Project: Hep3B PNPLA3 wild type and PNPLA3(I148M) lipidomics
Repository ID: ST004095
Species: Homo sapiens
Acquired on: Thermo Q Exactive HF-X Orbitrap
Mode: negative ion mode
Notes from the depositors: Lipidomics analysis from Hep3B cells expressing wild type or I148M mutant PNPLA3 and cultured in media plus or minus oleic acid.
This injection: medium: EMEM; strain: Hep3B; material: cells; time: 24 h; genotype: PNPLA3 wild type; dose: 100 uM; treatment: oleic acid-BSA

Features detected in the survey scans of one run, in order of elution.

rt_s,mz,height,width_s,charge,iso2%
566,212.964,4.8e4,21,-,-
566,840.507,4.5e4,7,-,-
567,797.534,2.7e5,9,-,-
567,742.547,1.5e5,6,-,-
567,836.545,1.3e5,13,1,-
567,918.544,9.2e4,9,-,-
567,924.576,7.5e4,13,1,-
567,984.520,4.6e4,13,-,-
567,630.449,4.3e4,13,-,-
567,283.191,4.2e4,8,-,-
568,660.461,3.2e5,15,1,-
568,771.567,2.0e5,13,1,-
568,884.488,1.1e5,14,-,-
568,754.503,9.5e4,7,1,-
568,866.516,7.6e4,15,-,-
568,782.497,4.8e4,18,-,-
569,816.501,2.4e5,19,-,-
569,688.492,2.4e5,15,1,-
569,383.353,4.6e4,13,-,-
569,373.050,4.0e4,7,-,-
569,239.128,3.9e4,5,-,-
570,369.337,5.7e4,14,-,-
571,212.979,3.4e5,114,-,-
572,975.521,2.0e5,6,1,-
572,1043.509,1.0e5,6,1,-
572,302.831,5.5e4,5,-,-
572,952.475,5.5e4,20,-,-
572,356.144,4.8e4,26,-,-
572,756.483,4.3e4,8,-,-
572,818.554,4.2e4,12,-,-
573,680.466,2.1e5,7,1,-
573,817.504,1.4e5,17,1,-
573,608.451,8.3e4,5,-,-
573,1111.492,4.7e4,5,-,-
573,629.442,4.2e4,7,-,-
573,783.587,4.0e4,15,-,-
574,885.492,6.7e4,19,-,-
574,1363.036,4.5e4,14,-,-
575,721.550,2.5e5,13,1,14
575,896.467,9.0e4,11,1,-
